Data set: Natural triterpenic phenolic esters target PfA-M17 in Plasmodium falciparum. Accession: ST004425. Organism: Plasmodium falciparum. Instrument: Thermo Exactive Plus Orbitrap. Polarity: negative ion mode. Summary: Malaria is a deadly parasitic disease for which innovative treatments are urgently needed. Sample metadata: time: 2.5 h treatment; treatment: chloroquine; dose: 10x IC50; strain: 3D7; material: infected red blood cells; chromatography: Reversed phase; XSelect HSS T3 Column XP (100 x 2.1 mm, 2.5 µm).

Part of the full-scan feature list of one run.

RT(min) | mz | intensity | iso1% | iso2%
7.86 | 289.212 | 9.3e5 | 16 | -
7.87 | 159.102 | 5.2e5 | - | -
7.88 | 171.005 | 1.4e6 | - | -
7.88 | 203.091 | 3.5e5 | - | -
7.89 | 150.055 | 9.8e5 | - | -
7.90 | 127.001 | 3.3e6 | - | -
7.90 | 267.045 | 8.4e5 | - | -
7.90 | 104.043 | 4.8e5 | - | -
7.90 | 130.943 | 3.9e5 | - | -
7.90 | 272.185 | 3.3e5 | - | -
7.91 | 218.102 | 5.3e5 | - | -
7.92 | 158.081 | 1.2e6 | - | -
7.92 | 181.071 | 6.7e5 | - | -
7.93 | 96.969 | 3.3e6 | - | -
7.93 | 127.039 | 3.3e5 | - | -
7.97 | 127.001 | 3.4e6 | - | -
7.97 | 143.020 | 4.1e5 | - | -
7.97 | 229.068 | 3.8e5 | - | -
8.00 | 141.019 | 5.8e5 | - | -
8.02 | 155.001 | 2.5e6 | - | -
8.05 | 156.990 | 1.7e6 | 6 | 9
8.07 | 141.013 | 4.7e5 | - | -
8.08 | 263.011 | 3.5e5 | - | -
8.11 | 89.024 | 2.9e6 | - | -
8.11 | 158.118 | 2.6e6 | - | -
8.14 | 96.969 | 2.6e6 | - | -
8.14 | 181.008 | 1.3e6 | - | -
8.17 | 127.039 | 3.7e5 | - | -
8.17 | 205.107 | 3.6e5 | - | -
8.18 | 194.094 | 5.1e5 | 11 | -
8.18 | 141.013 | 4.4e5 | - | -
8.22 | 127.001 | 3.0e6 | - | -
8.22 | 89.024 | 2.8e6 | - | -
8.23 | 127.039 | 3.8e5 | - | -
8.25 | 155.001 | 2.4e6 | - | -
8.25 | 99.006 | 1.1e6 | - | -
8.28 | 89.024 | 2.7e6 | - | -
8.29 | 155.001 | 2.2e6 | - | -
8.32 | 155.001 | 2.2e6 | - | -
8.32 | 96.969 | 2.0e6 | - | -
8.32 | 141.091 | 7.7e5 | - | -
8.35 | 235.117 | 1.4e6 | - | -
8.37 | 127.039 | 3.4e5 | - | -
8.38 | 306.075 | 1.5e6 | 11 | 5
8.41 | 89.024 | 2.6e6 | - | -
8.48 | 142.020 | 1.4e6 | - | -
8.53 | 96.969 | 1.6e6 | - | -
8.57 | 276.216 | 7.1e5 | - | -
8.59 | 89.024 | 2.3e6 | - | -
8.62 | 217.107 | 1.3e6 | - | -
8.62 | 99.006 | 1.2e6 | - | -
8.69 | 181.008 | 1.5e6 | - | -
8.69 | 220.089 | 4.2e5 | 14 | -
8.73 | 89.024 | 1.8e6 | - | -
8.74 | 155.001 | 1.9e6 | - | -
8.78 | 100.040 | 1.3e6 | - | -
8.81 | 127.001 | 2.1e6 | - | -
8.81 | 155.032 | 9.4e5 | - | -
8.82 | 159.065 | 1.6e6 | - | -
8.82 | 99.006 | 1.2e6 | - | -
8.89 | 127.001 | 1.8e6 | - | -
8.89 | 99.006 | 1.1e6 | - | -
8.91 | 200.164 | 3.2e6 | - | -
8.97 | 155.001 | 1.6e6 | - | -
8.99 | 143.990 | 6.2e5 | - | -
9.03 | 142.020 | 9.7e5 | - | -
9.04 | 151.060 | 3.3e5 | - | -
9.06 | 223.019 | 3.7e6 | - | -
9.06 | 141.013 | 3.2e5 | - | -
9.10 | 100.040 | 1.2e6 | - | -
9.12 | 127.001 | 1.5e6 | - | -
9.17 | 159.065 | 1.4e6 | - | -
9.18 | 151.060 | 3.3e5 | - | -
9.19 | 155.001 | 1.5e6 | - | -
9.19 | 99.006 | 1.3e6 | - | -
9.19 | 176.983 | 4.3e5 | - | -
9.25 | 100.040 | 1.3e6 | - | -
9.27 | 89.024 | 1.3e6 | - | -
9.31 | 155.001 | 1.4e6 | - | -
9.31 | 89.024 | 1.3e6 | - | -
9.31 | 113.021 | 6.7e5 | - | -
9.32 | 94.980 | 4.9e5 | - | -
9.32 | 88.048 | 3.3e5 | - | -
9.44 | 155.001 | 1.2e6 | - | -
9.45 | 159.121 | 5.3e5 | - | -
9.49 | 155.001 | 1.2e6 | - | -
9.49 | 115.039 | 4.5e5 | 7 | -
9.50 | 100.040 | 1.3e6 | - | -
9.54 | 200.165 | 2.8e6 | - | -
9.54 | 185.042 | 2.3e6 | - | -
9.60 | 219.086 | 1.1e6 | - | -
9.63 | 185.042 | 2.2e6 | - | -
9.63 | 230.175 | 1.3e6 | - | -
9.64 | 223.019 | 2.2e6 | - | -
9.68 | 218.138 | 3.4e6 | - | -
9.72 | 200.165 | 2.9e6 | - | -
9.72 | 230.175 | 1.3e6 | - | -
9.72 | 310.168 | 8.0e5 | - | -
9.80 | 200.165 | 2.8e6 | - | -
9.84 | 185.042 | 1.9e6 | - | -
